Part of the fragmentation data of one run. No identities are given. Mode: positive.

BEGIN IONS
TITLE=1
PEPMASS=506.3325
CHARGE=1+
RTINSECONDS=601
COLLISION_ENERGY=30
84.953 25
88.112 100
99.044 30
149.097 27
END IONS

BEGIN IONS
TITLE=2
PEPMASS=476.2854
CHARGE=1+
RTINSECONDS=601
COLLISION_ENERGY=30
59.060 93
66.038 49
72.009 58
88.112 100
97.065 81
107.968 60
139.075 60
383.312 60
404.142 57
423.232 52
END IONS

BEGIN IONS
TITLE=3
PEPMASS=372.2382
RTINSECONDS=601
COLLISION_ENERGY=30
79.105 21
88.112 100
102.128 28
156.957 22
END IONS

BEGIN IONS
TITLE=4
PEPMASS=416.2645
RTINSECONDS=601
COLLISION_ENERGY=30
88.112 100
102.128 32
171.873 26
224.858 28
371.146 29
END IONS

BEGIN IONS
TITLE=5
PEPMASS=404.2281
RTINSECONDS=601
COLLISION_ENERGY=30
78.888 35
88.112 100
169.084 34
244.885 28
338.408 30
382.738 39
END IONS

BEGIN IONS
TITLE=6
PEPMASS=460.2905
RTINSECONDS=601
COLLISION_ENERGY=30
88.112 84
97.065 37
102.128 88
119.085 84
135.080 44
159.066 100
290.715 36
383.315 61
END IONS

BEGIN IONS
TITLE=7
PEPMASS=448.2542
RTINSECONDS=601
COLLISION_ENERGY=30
88.112 100
131.989 17
136.163 18
137.052 17
235.800 22
END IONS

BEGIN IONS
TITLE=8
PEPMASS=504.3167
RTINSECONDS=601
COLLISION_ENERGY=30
59.060 98
88.112 100
205.862 51
302.290 55
492.133 59
END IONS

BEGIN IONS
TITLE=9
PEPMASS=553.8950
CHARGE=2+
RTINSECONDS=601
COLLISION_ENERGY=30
123.080 95
204.451 72
249.485 91
283.291 82
283.427 100
301.172 76
744.578 91
850.071 83
END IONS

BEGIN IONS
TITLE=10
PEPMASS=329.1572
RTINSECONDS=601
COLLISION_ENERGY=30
206.374 92
242.025 78
280.214 88
285.945 100
END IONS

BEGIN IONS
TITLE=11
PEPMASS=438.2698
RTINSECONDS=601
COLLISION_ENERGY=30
58.608 57
71.957 51
89.060 100
133.087 86
END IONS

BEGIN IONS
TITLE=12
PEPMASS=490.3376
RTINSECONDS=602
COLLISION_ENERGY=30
58.087 33
59.060 46
88.112 100
90.904 36
97.065 50
102.127 65
END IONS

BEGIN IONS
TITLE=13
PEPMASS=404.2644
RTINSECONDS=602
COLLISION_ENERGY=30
56.949 27
88.112 100
99.044 29
236.195 25
271.967 27
331.279 25
384.440 26
END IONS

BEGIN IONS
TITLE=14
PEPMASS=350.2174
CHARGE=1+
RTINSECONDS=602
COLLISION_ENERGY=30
54.070 85
91.892 93
205.025 100
269.768 91
END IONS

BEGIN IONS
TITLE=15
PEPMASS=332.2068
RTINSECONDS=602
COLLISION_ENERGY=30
73.995 87
217.256 100
221.042 94
327.806 97
END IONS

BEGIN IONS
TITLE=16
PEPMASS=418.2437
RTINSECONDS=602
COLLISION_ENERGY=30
56.939 36
88.112 100
99.044 37
114.871 40
END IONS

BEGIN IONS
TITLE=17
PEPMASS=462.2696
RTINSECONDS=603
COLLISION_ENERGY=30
52.275 37
54.459 43
54.769 45
67.185 42
83.412 42
88.112 100
102.127 78
END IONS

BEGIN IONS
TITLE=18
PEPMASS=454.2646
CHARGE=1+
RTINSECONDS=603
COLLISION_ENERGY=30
88.111 82
141.004 90
144.820 100
161.206 92
417.256 83
END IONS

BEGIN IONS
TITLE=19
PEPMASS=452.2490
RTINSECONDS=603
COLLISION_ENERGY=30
89.059 85
133.087 84
239.148 100
431.954 67
END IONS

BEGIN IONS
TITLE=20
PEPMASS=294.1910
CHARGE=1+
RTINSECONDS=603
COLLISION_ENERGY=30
71.562 87
95.169 100
146.942 89
183.418 94
208.468 83
290.632 91
END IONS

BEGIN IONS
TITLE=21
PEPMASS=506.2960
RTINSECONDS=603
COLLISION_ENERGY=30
54.043 33
88.112 100
97.064 33
111.148 30
303.301 30
430.138 33
END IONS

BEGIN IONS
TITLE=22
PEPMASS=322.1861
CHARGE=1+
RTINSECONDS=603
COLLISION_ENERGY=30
75.347 95
77.189 100
84.858 97
306.251 89
END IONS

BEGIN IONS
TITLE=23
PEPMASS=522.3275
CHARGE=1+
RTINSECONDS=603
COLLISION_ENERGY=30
61.514 93
121.823 83
123.219 97
235.217 100
256.081 88
END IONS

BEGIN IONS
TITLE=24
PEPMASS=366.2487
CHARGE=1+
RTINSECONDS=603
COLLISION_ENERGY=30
62.181 91
76.912 86
81.989 100
96.561 92
356.620 90
END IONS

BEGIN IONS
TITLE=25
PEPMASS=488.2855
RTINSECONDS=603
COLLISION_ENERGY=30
59.060 38
88.112 100
409.079 27
424.438 27
END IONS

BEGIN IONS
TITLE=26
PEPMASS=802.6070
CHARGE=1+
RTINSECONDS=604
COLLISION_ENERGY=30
184.073 100
234.953 2
551.747 2
611.869 2
744.557 9
END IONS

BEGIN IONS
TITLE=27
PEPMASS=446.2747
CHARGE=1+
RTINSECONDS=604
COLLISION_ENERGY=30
54.840 27
78.195 27
83.754 26
84.930 25
88.112 100
88.983 27
194.689 28
217.645 28
END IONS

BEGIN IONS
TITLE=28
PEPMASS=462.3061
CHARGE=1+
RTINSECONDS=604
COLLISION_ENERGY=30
88.112 100
91.033 54
102.128 77
145.882 47
154.051 52
END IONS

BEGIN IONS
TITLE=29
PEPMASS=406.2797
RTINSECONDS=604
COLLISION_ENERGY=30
53.172 44
88.112 100
108.309 40
120.809 40
165.490 44
199.146 40
285.254 42
END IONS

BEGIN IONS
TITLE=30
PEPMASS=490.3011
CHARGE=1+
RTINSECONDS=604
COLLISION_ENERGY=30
59.060 63
84.021 49
88.112 100
97.065 53
187.792 40
247.933 55
END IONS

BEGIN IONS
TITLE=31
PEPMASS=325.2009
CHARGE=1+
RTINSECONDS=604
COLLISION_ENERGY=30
95.572 83
97.701 81
113.059 100
115.942 78
125.982 78
END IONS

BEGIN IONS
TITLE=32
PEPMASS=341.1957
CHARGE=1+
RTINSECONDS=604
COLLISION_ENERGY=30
55.001 86
75.917 90
113.061 100
END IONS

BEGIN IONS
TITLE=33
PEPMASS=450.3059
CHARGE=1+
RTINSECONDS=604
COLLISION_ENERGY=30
88.112 100
99.044 35
267.958 28
343.114 32
END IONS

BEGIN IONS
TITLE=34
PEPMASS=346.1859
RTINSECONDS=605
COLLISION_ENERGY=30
88.112 100
97.422 64
119.654 63
131.671 56
195.512 62
END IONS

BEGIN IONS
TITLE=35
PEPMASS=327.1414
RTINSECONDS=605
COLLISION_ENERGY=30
101.840 90
163.208 96
191.261 100
194.393 91
203.510 95
239.335 95
270.174 90
314.550 90
END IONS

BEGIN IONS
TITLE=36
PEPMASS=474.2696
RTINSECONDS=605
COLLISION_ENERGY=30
57.683 33
82.908 29
88.112 100
94.199 29
132.470 30
177.182 33
END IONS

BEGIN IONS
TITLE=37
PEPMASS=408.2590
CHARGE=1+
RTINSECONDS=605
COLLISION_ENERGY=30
79.984 79
113.059 93
115.075 100
381.124 83
END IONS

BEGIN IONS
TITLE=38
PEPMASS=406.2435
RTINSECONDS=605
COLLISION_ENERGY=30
88.112 100
123.079 92
353.091 91
374.999 79
END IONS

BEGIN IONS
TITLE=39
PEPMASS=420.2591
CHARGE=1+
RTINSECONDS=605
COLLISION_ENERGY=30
59.060 100
88.112 48
101.949 46
114.885 52
118.111 50
END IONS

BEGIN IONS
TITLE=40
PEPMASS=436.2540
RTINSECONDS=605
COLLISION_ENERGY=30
71.085 16
75.805 15
90.235 12
149.023 100
167.034 16
END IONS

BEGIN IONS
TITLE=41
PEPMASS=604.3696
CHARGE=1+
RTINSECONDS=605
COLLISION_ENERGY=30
427.252 100
431.273 11
486.380 10
511.745 9
END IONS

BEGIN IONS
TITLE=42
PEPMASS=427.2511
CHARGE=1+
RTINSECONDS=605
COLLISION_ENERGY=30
56.949 8
88.111 13
153.193 8
194.996 25
196.975 12
197.012 14
229.002 19
265.074 21
279.052 12
279.089 13
297.065 8
427.250 100
END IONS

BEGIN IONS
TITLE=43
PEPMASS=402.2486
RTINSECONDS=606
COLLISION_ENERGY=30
88.112 100
102.128 76
271.790 43
339.059 42
END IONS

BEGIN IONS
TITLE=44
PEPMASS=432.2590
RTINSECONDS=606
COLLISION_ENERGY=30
50.991 22
88.112 100
END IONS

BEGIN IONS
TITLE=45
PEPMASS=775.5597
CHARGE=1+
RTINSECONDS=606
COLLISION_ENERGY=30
104.903 21
110.064 24
184.074 66
361.678 20
589.523 100
END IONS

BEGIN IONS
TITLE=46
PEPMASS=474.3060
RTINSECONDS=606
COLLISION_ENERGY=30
59.060 83
61.071 75
88.112 100
235.907 54
END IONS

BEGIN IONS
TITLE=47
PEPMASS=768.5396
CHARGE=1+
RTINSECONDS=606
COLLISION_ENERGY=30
86.097 32
97.063 14
146.981 100
184.073 96
470.073 12
563.496 19
584.470 34
585.476 70
709.471 38
768.542 28
END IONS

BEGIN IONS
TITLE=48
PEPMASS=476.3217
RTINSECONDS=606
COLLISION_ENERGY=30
59.060 49
88.112 100
96.856 48
110.061 52
176.935 57
END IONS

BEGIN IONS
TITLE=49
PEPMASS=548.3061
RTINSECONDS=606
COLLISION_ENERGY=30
88.112 100
195.192 53
351.029 52
441.006 51
442.527 49
END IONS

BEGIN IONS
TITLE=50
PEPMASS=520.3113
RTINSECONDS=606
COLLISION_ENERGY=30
59.060 100
295.828 73
355.653 82
411.874 70
440.430 93
END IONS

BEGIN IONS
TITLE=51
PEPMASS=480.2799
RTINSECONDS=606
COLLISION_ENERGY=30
57.494 73
61.625 79
68.739 70
78.173 81
88.112 100
135.636 77
END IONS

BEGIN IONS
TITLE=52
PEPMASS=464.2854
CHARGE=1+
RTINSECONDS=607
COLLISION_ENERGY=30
74.096 100
111.918 85
129.159 98
156.036 87
347.734 79
END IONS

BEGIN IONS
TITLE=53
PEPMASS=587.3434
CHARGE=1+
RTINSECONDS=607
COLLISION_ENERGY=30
85.835 14
211.744 14
231.886 17
427.253 100
508.823 15
END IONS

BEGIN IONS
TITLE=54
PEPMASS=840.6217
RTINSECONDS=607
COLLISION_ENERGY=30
184.073 100
341.306 5
625.515 9
629.862 4
782.566 6
END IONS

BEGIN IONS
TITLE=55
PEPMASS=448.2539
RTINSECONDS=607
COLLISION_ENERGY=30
59.047 15
88.112 100
229.232 17
273.873 15
309.813 22
END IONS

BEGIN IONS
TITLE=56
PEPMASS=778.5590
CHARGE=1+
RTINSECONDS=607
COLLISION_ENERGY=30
95.086 16
146.981 32
281.156 14
476.103 14
484.323 13
589.520 100
595.470 48
719.461 28
END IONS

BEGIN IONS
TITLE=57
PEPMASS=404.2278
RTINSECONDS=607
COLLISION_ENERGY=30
60.670 44
88.112 100
135.883 37
END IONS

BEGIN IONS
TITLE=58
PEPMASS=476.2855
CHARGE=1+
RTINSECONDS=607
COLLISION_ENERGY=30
59.060 100
86.035 41
88.112 38
123.212 35
167.712 35
208.700 39
END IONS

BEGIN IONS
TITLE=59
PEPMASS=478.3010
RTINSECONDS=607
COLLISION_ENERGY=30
62.548 17
70.117 14
71.804 15
77.490 17
87.465 15
88.112 100
93.169 14
181.462 14
324.215 13
324.636 14
425.088 13
END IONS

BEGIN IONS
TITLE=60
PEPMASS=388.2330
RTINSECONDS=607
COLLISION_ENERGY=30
84.373 20
88.112 100
116.670 20
127.834 23
258.068 21
350.524 20
END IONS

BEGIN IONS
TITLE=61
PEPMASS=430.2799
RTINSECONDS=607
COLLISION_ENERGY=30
62.489 34
74.991 38
88.112 100
END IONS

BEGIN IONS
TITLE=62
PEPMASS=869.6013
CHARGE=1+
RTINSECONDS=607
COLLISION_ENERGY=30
102.055 37
341.305 47
625.515 100
697.655 21
END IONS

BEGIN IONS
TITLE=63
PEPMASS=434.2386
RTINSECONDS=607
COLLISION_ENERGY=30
59.060 68
88.112 100
97.065 54
218.135 59
365.194 58
393.212 60
END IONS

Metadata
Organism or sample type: Caenorhabditis elegans
Mass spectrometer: Thermo Orbitrap ID-X Tribrid
Material: whole worms (day 1 adults)
Genotype: osm-8(dr170) mutant
Method: positive mode lipidomics, C18
Medium: NGM plates with OP50, 51 mM NaCl
Time: day 1 adult
Run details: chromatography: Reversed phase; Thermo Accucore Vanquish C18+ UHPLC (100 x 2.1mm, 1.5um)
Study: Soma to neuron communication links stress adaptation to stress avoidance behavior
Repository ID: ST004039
